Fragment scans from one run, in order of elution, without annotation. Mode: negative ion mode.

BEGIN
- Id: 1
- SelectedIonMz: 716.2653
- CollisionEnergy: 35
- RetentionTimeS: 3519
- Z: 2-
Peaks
(685.8826, 100) (426.7155, 90) (405.2194, 55) (1310.5703, 52) (574.1425, 43)
(654.9202, 31) (655.6705, 29) (417.7648, 28) (699.3609, 20) (694.8447, 17)
(686.8239, 16) (507.2606, 15) (365.3702, 15) (670.2908, 13)
END

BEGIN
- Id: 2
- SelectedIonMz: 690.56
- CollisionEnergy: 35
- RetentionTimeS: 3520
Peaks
(601.4175, 100) (636.3887, 96) (671.6624, 91) (493.9448, 80) (627.0667, 69)
(672.7176, 67) (643.8608, 55) (645.0445, 53) (608.9048, 38) (475.3166, 31)
(674.0792, 18) (600.0992, 17) (575.1104, 16)
END

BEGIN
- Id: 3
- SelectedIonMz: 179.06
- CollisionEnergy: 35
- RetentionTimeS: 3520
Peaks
(164.0163, 100) (160.9644, 82) (143.0938, 43) (134.9229, 36) (118.9282, 24)
(88.9048, 23) (130.8674, 13) (137.0723, 11) (149.0705, 11) (150.9552, 10)
(125.1396, 6)
END

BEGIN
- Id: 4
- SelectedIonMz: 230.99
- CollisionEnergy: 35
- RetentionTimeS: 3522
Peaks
(184.9799, 100) (213.0613, 88) (202.9398, 54) (194.9221, 51) (171.0576, 50)
(101.0311, 49) (114.9242, 47) (169.0022, 45) (124.8327, 36) (99.0409, 35)
(211.1425, 22) (167.2044, 21) (187.0034, 14) (165.0811, 14)
END

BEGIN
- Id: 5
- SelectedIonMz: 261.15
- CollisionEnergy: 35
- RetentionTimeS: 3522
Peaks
(243.0972, 100) (245.2625, 2) (217.1759, 1) (181.0318, 1)
END

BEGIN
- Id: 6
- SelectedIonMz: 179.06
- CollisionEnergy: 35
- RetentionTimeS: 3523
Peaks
(163.9822, 100) (118.9176, 28) (143.0285, 20) (134.8533, 20) (89.1105, 9)
(86.9674, 6) (149.0281, 6) (100.8831, 5) (95.0384, 5) (109.0479, 5)
(112.9621, 2) (123.1282, 2)
END

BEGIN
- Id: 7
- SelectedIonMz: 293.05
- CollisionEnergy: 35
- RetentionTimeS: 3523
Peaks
(213.1860, 100) (275.0196, 29) (214.0916, 5) (258.0804, 4) (229.1811, 4)
(181.0318, 4) (248.2432, 4) (202.8554, 4) (249.2358, 3) (208.9286, 3)
(273.1571, 2) (247.3127, 2) (187.2253, 2) (233.1572, 2)
END

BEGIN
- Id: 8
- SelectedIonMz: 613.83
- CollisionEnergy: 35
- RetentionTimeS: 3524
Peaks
(595.5482, 100) (570.4922, 68) (518.6036, 55) (567.0967, 52) (571.3179, 50)
(569.3005, 41) (596.6891, 29) (306.1865, 28) (523.2333, 28) (576.0692, 28)
(578.1715, 24) (577.4433, 23) (601.3761, 23) (452.4815, 19)
END

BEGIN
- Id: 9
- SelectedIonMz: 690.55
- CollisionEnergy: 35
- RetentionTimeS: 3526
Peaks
(646.6082, 100) (672.4639, 94) (673.2468, 76) (636.7519, 64) (615.2956, 51)
(372.1693, 42) (658.7420, 37) (645.0106, 28) (544.9547, 28) (603.4688, 27)
(570.3790, 26) (401.1163, 21) (517.7414, 20) (437.7268, 17)
END

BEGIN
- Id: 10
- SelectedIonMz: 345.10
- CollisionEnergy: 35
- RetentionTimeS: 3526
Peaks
(265.2252, 100) (327.2562, 34) (326.1404, 5) (309.1249, 4) (184.9869, 3)
(301.0419, 3) (233.1519, 3) (299.0616, 2) (186.0624, 2) (247.1194, 1)
(230.8886, 1) (284.8832, 1) (247.8119, 1) (260.9982, 1)
END

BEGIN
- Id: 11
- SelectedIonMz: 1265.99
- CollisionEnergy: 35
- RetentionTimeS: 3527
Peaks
(1105.9866, 100) (470.0821, 20) (723.3867, 13) (1061.8448, 8)
END

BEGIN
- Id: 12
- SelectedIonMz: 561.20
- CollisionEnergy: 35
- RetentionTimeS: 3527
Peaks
(543.0400, 100) (524.9366, 49) (500.9191, 29) (543.7536, 23) (516.2358, 20)
(515.1122, 19) (488.5606, 18) (464.3526, 17) (492.9300, 16) (506.2059, 16)
(486.7504, 10) (541.2488, 10) (331.3120, 10) (431.2885, 9)
END

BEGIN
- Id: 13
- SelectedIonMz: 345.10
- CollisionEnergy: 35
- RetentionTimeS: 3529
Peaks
(265.2656, 100) (327.1472, 26) (301.0991, 9) (309.1427, 7) (299.1425, 7)
(247.2791, 6) (281.1575, 2) (329.3966, 1) (173.0382, 1) (254.9394, 1)
(245.0596, 1) (269.0938, 1) (309.9152, 1) (266.1741, 1)
END

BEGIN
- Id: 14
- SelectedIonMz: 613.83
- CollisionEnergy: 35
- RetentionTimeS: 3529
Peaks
(591.1106, 100) (566.9190, 75) (594.6406, 72) (595.2667, 41) (493.1211, 38)
(578.0463, 37) (584.5684, 34) (526.9804, 32) (340.0361, 31) (571.8509, 26)
(249.1405, 24) (546.1352, 22) (570.1857, 22) (445.3622, 20)
END

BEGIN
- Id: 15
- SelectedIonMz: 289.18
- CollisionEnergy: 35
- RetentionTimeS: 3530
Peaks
(271.1785, 100) (244.9099, 5) (253.1318, 3) (254.1006, 2) (199.0549, 2)
(217.0009, 2) (231.2786, 2) (261.0875, 2) (146.9758, 1) (187.0874, 1)
(209.1216, 1)
END

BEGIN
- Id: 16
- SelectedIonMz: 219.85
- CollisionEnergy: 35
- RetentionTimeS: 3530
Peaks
(176.0487, 100) (201.8019, 75) (172.8908, 50) (201.1497, 23) (173.8098, 14)
(147.0674, 4) (191.1255, 4) (205.0042, 3) (191.9381, 2) (129.0953, 2)
(203.8274, 2) (74.8925, 2) (161.9670, 2) (177.2094, 1)
END

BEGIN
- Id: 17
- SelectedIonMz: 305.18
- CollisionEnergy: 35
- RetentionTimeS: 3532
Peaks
(287.2177, 100) (208.9224, 18) (243.2338, 14) (227.0502, 13) (225.0605, 12)
(269.2342, 5) (245.2024, 3) (261.1007, 2) (289.3584, 2) (277.3198, 1)
(210.1596, 1) (196.9700, 1) (237.0484, 1) (258.9702, 1)
END

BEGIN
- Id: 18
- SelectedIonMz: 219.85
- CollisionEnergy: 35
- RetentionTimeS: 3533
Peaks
(176.1162, 100) (201.8959, 78) (173.0176, 51) (201.2198, 38) (202.8899, 11)
(174.9385, 9) (177.1752, 7) (184.0185, 3) (190.1812, 2) (173.8740, 2)
(189.0430, 1)
END

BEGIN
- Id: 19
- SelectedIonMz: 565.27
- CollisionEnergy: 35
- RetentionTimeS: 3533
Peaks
(310.1938, 100) (546.7455, 40) (258.2202, 34) (338.0766, 31) (175.0020, 31)
(537.3643, 28) (468.9467, 27) (529.2358, 26) (518.7217, 20) (533.6165, 18)
(434.5324, 16) (289.2972, 16) (530.2078, 14) (345.3058, 11)
END

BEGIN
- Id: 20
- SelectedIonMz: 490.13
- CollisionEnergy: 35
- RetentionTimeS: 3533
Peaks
(454.1997, 100) (443.2045, 20) (452.1085, 8) (430.4521, 7) (444.2904, 6)
(401.8849, 5) (460.2780, 5) (472.3165, 4) (400.2347, 4) (445.2596, 4)
(393.9767, 4) (475.0029, 3) (376.2742, 3) (426.7669, 3)
END

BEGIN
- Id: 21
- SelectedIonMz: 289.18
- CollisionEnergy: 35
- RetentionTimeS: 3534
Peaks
(271.2963, 100) (245.2739, 6) (209.0632, 2) (227.1039, 2) (253.1618, 2)
(202.9647, 1) (228.9259, 1) (274.1529, 1) (261.1299, 1)
END

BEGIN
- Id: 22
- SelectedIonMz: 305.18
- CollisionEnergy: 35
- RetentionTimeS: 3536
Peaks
(287.2198, 100) (208.9001, 34) (225.0728, 25) (243.2083, 16) (227.1384, 11)
(269.2387, 11) (261.1349, 6) (210.0584, 3) (259.2242, 3) (289.3272, 2)
(267.8889, 2) (189.0299, 2) (245.1588, 2)
END

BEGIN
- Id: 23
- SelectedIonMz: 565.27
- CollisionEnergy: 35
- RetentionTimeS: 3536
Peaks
(310.2428, 100) (537.3166, 77) (518.7812, 71) (175.1642, 53) (528.7811, 40)
(258.2414, 39) (519.6516, 36) (311.2256, 26) (470.8723, 24) (547.5684, 24)
(545.5019, 24) (388.7438, 21) (469.4095, 20) (475.1508, 19)
END

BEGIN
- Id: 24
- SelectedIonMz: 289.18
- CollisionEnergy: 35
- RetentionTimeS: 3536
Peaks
(271.2543, 100) (209.0253, 5) (227.1818, 3) (244.9126, 2) (273.1059, 2)
(269.0837, 2) (130.9013, 2) (243.1923, 1)
END

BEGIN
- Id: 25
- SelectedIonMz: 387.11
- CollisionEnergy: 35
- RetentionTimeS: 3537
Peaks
(369.3635, 100) (341.0786, 62) (351.0153, 34) (161.0072, 31) (368.7348, 28)
(351.9277, 23) (344.9653, 21) (350.1635, 18) (201.0425, 11) (370.0668, 9)
(311.3275, 8) (255.2413, 8) (297.0960, 8) (145.1220, 7)
END

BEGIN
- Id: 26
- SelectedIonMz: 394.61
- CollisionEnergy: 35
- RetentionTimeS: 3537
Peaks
(358.0608, 100) (359.1104, 14) (376.2088, 13) (377.0707, 10) (349.3830, 7)
(336.9631, 6) (350.3366, 6) (379.1899, 6) (356.1682, 4) (351.3380, 4)
(315.0933, 4) (347.9920, 4) (309.1130, 3) (265.9118, 3)
END

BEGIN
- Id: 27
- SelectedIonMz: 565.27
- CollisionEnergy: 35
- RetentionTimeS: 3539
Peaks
(519.1601, 100) (310.2661, 54) (529.1314, 48) (537.4614, 35) (522.3263, 29)
(548.3394, 28) (174.9423, 25) (257.9837, 24) (338.1925, 21) (434.2573, 18)
(528.2469, 17) (520.2804, 15) (507.2847, 14) (389.9081, 12)
END

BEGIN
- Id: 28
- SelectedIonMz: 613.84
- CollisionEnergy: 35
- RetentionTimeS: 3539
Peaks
(577.2344, 100) (596.0653, 100) (583.0604, 84) (517.1694, 54) (405.2006, 50)
(511.3703, 50) (567.9008, 45) (551.6172, 45) (562.3539, 43) (571.1757, 41)
(591.7663, 41) (299.2480, 33) (425.2552, 32) (203.0109, 30)
END

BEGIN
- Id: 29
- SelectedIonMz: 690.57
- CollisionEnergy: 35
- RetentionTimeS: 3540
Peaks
(600.0683, 100) (648.6241, 91) (548.2941, 64) (629.9095, 62) (671.0052, 51)
(601.6768, 48) (495.7185, 48) (520.1208, 46) (255.0977, 43) (574.4260, 42)
(391.2265, 40) (575.2939, 34) (659.5709, 29) (657.9512, 28)
END

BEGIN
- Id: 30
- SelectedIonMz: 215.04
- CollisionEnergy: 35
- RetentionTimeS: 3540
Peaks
(135.0728, 100) (153.1210, 31) (197.1049, 30) (79.8794, 18) (178.7826, 6)
(170.9792, 6) (151.1812, 5) (169.1727, 3) (160.9480, 2) (118.9802, 2)
(199.1149, 2) (158.1096, 1)
END

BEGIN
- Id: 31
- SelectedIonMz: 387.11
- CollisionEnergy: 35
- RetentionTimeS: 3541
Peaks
(369.2814, 100) (351.2096, 65) (341.0989, 29) (160.9749, 27) (343.1617, 22)
(350.0121, 20) (359.3123, 18) (345.1616, 11) (318.9413, 10) (383.2301, 9)
(315.3813, 8) (333.4073, 8) (342.2703, 8) (370.1251, 7)
END

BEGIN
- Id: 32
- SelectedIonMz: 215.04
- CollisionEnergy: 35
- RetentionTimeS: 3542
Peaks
(134.9926, 100) (153.1453, 18) (197.0514, 15) (171.0443, 11) (151.0184, 10)
(178.9273, 4) (154.9405, 2)
END

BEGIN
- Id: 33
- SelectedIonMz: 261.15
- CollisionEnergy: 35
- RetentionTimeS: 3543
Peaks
(243.1248, 100) (180.9969, 1)
END

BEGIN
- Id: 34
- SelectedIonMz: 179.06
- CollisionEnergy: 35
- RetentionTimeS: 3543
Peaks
(164.0526, 100) (134.9690, 11) (142.8871, 9) (160.9788, 8) (88.8696, 6)
(130.9993, 3) (100.8539, 2) (119.1034, 1)
END

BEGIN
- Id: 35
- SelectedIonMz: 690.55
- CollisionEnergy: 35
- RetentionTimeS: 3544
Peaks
(602.8945, 100) (531.5200, 70) (549.8784, 66) (659.0390, 54) (672.1317, 48)
(644.4234, 39) (672.9016, 39) (593.8622, 35) (601.8408, 29) (473.6974, 28)
(655.2629, 25) (628.2666, 25) (609.2579, 23) (626.7640, 22)
END

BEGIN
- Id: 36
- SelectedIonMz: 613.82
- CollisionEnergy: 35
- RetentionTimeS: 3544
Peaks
(595.8181, 100) (529.4162, 90) (577.2516, 69) (578.6431, 56) (537.6793, 52)
(538.6752, 49) (283.0945, 38) (473.7369, 36) (566.9323, 35) (593.8863, 30)
(494.3612, 29) (421.3819, 24) (568.6758, 24) (417.9693, 23)
END

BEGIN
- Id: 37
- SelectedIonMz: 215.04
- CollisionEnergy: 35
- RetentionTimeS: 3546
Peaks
(135.0811, 100) (197.1228, 18) (153.1485, 9) (151.0092, 9) (171.0755, 5)
(169.0854, 3) (179.0624, 3) (173.0896, 1) (200.9472, 1)
END

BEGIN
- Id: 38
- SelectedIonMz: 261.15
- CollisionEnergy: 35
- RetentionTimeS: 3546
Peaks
(243.2218, 100) (245.1130, 3) (217.0412, 2) (215.1633, 2) (179.0759, 1)
END

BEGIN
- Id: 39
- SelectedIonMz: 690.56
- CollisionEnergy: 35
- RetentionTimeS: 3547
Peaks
(672.1334, 100) (625.8489, 39) (644.6556, 38) (673.1195, 37) (541.8040, 34)
(606.3993, 30) (621.9712, 26) (658.5052, 25) (631.0695, 23) (646.0785, 22)
(274.1514, 22) (564.0571, 16) (505.6977, 14) (629.1865, 14)
END

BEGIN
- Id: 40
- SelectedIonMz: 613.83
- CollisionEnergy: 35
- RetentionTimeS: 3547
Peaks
(542.5001, 100) (595.5946, 94) (567.3773, 76) (529.5551, 59) (525.4402, 38)
(577.9599, 34) (289.0250, 31) (558.6896, 31) (331.3800, 28) (501.9132, 28)
(596.2687, 27) (553.2681, 26) (569.8629, 26) (576.9301, 26)
END

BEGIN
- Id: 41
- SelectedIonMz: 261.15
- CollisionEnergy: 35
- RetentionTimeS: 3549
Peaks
(243.1266, 100) (243.8395, 2) (245.2584, 2) (224.9850, 2)
END

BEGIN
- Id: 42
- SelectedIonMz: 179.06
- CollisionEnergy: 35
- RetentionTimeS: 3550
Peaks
(164.0666, 100) (142.8999, 6) (134.9470, 4) (161.0455, 3) (118.9760, 3)
(88.9239, 3) (80.9581, 3) (148.9817, 2) (87.1204, 1) (106.8669, 1)
(130.9037, 1) (121.0718, 1) (58.9552, 1) (151.0502, 1)
END

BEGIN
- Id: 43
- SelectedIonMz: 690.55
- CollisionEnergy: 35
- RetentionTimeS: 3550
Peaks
(644.8607, 100) (636.8754, 94) (642.9741, 91) (616.3611, 64) (422.2657, 62)
(518.8887, 57) (671.8609, 45) (434.0895, 43) (601.0782, 38) (645.6526, 36)
(661.7142, 34) (327.1942, 33) (605.7258, 27) (252.8610, 26)
END

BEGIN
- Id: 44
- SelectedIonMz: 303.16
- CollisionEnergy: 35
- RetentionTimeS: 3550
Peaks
(285.2579, 100) (267.2066, 22) (241.2790, 4) (269.2368, 2) (259.0955, 2)
(287.1710, 1) (288.9485, 1) (215.1628, 1) (275.1350, 1) (245.0852, 1)
END

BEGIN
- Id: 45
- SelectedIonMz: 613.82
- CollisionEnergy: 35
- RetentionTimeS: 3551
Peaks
(517.4128, 100) (550.7851, 92) (502.8574, 91) (391.0063, 87) (596.1159, 81)
(578.9462, 76) (577.9844, 74) (327.3909, 63) (509.7074, 56) (366.1573, 55)
(485.0997, 43) (595.3016, 43) (537.2353, 38) (567.8129, 37)
END

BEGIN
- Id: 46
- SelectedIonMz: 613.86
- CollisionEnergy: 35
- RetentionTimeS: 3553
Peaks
(570.2850, 100) (532.2747, 66) (595.2504, 62) (567.2045, 55) (495.3926, 45)
(577.9460, 44) (529.6470, 41) (443.3749, 40) (496.2924, 39) (530.5470, 39)
(524.6408, 38) (596.3105, 37) (603.8851, 36) (590.5390, 35)
END

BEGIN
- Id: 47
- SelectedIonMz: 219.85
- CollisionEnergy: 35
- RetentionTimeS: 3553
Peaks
(201.8649, 100) (201.2248, 64) (173.0494, 32) (202.8413, 10) (175.9274, 9)
(185.0872, 7) (219.8533, 6) (149.1511, 6) (188.8475, 5) (181.9675, 5)
(175.0688, 5) (204.7730, 4) (198.9736, 4) (191.2154, 3)
END

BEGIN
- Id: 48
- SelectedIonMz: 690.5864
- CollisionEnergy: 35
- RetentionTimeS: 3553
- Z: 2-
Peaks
(616.1133, 100) (562.3983, 100) (673.0302, 77) (539.1247, 77) (654.1236, 73)
(617.9603, 60) (674.9710, 59) (430.3705, 48) (548.0348, 44) (644.0142, 42)
(651.0517, 34) (646.6513, 31) (671.9286, 27) (659.6440, 25)
END

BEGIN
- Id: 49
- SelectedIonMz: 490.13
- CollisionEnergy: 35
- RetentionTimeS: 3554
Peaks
(454.2325, 100) (443.5275, 14) (401.9979, 10) (447.2626, 9) (431.5062, 6)
(472.3914, 5) (444.4703, 4) (361.3656, 3) (357.8516, 3) (473.0978, 3)
(416.2063, 3) (350.0775, 2) (190.8788, 2) (480.9571, 2)
END

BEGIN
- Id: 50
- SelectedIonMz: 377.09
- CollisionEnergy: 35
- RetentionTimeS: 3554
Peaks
(331.1137, 100) (297.1235, 86) (358.1772, 77) (333.4011, 64) (359.0987, 54)
(349.2310, 41) (160.9939, 33) (179.0985, 32) (340.6840, 28) (203.2372, 27)
(317.2411, 26) (291.8400, 21) (319.9245, 14) (343.2062, 14)
END

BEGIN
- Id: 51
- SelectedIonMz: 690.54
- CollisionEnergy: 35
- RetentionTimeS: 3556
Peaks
(672.8811, 100) (682.3768, 54) (555.3753, 45) (636.7073, 41) (651.8410, 33)
(661.4800, 30) (600.4316, 25) (686.9521, 25) (601.5847, 24) (659.9710, 21)
(646.4899, 20) (671.1652, 20) (556.4153, 20) (643.6564, 18)
END

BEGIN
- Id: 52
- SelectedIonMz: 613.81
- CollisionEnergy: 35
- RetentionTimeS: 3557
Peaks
(568.1198, 100) (567.1278, 77) (594.0472, 48) (542.1382, 36) (550.0106, 32)
(539.6818, 31) (514.2994, 28) (595.1801, 24) (586.8626, 19) (532.8984, 19)
(341.2704, 14) (246.0134, 14) (353.0512, 13) (581.8908, 13)
END

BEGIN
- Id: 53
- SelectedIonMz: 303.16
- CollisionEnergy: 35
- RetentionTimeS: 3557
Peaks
(285.2673, 100) (267.1955, 17) (269.1881, 6) (259.0589, 5) (209.0410, 1)
(229.1606, 1)
END

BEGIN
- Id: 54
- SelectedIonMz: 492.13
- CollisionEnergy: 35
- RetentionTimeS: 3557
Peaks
(456.2285, 100) (454.3213, 77) (455.4212, 30) (445.4219, 27) (483.5445, 21)
(473.3975, 18) (468.6667, 14) (448.1919, 13) (403.9694, 12) (474.1573, 11)
(457.1935, 11) (459.2816, 11) (462.7179, 7) (437.7408, 7)
END

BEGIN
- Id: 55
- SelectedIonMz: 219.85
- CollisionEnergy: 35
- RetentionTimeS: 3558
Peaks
(201.8600, 100) (173.0158, 56) (201.0851, 26) (204.8714, 8) (202.7908, 7)
(89.0458, 5) (183.8681, 3) (145.8308, 3) (177.1733, 3) (149.0186, 3)
(174.0465, 3) (114.8607, 2) (191.1771, 2) (175.0734, 2)
END

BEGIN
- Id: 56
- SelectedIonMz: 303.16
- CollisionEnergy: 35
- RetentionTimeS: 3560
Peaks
(285.2955, 100) (267.1875, 15) (269.1637, 3) (259.0552, 2) (241.1205, 2)
(287.0392, 1)
END

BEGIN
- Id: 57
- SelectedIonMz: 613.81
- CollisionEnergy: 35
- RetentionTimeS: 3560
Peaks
(596.2984, 100) (567.3882, 67) (553.0879, 42) (518.0403, 41) (555.5209, 36)
(566.5667, 32) (539.0261, 31) (568.1176, 31) (522.6210, 29) (569.9592, 29)
(384.9296, 28) (573.1199, 21) (271.1351, 19) (242.3040, 18)
END

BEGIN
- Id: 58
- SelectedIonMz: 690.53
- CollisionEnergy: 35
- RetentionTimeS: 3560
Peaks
(626.7642, 100) (628.0009, 85) (644.9348, 78) (671.9296, 71) (652.1547, 64)
(493.8047, 53) (631.7311, 53) (615.8134, 45) (673.2224, 39) (623.7414, 36)
(586.1486, 34) (622.1258, 33) (518.2335, 31) (654.2294, 28)
END

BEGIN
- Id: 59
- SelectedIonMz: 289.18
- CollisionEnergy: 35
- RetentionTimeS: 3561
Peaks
(271.2511, 100) (209.0251, 94) (209.9960, 9) (273.3009, 2) (245.0149, 2)
(193.0570, 1)
END

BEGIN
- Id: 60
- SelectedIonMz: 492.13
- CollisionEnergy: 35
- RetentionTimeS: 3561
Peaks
(456.3523, 100) (454.2206, 67) (473.9356, 27) (455.5580, 20) (445.4424, 16)
(448.4096, 12) (457.2950, 8) (344.8594, 7) (447.2339, 5) (475.1372, 5)
(212.1120, 4) (401.9208, 4) (391.4624, 3) (431.0514, 3)
END

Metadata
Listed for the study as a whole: food metagenome, blank sample
Mass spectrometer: LTQ-FT (Thermo Fisher Scientific)
Sample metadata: organism: food metagenome; food: Yogurt
Study: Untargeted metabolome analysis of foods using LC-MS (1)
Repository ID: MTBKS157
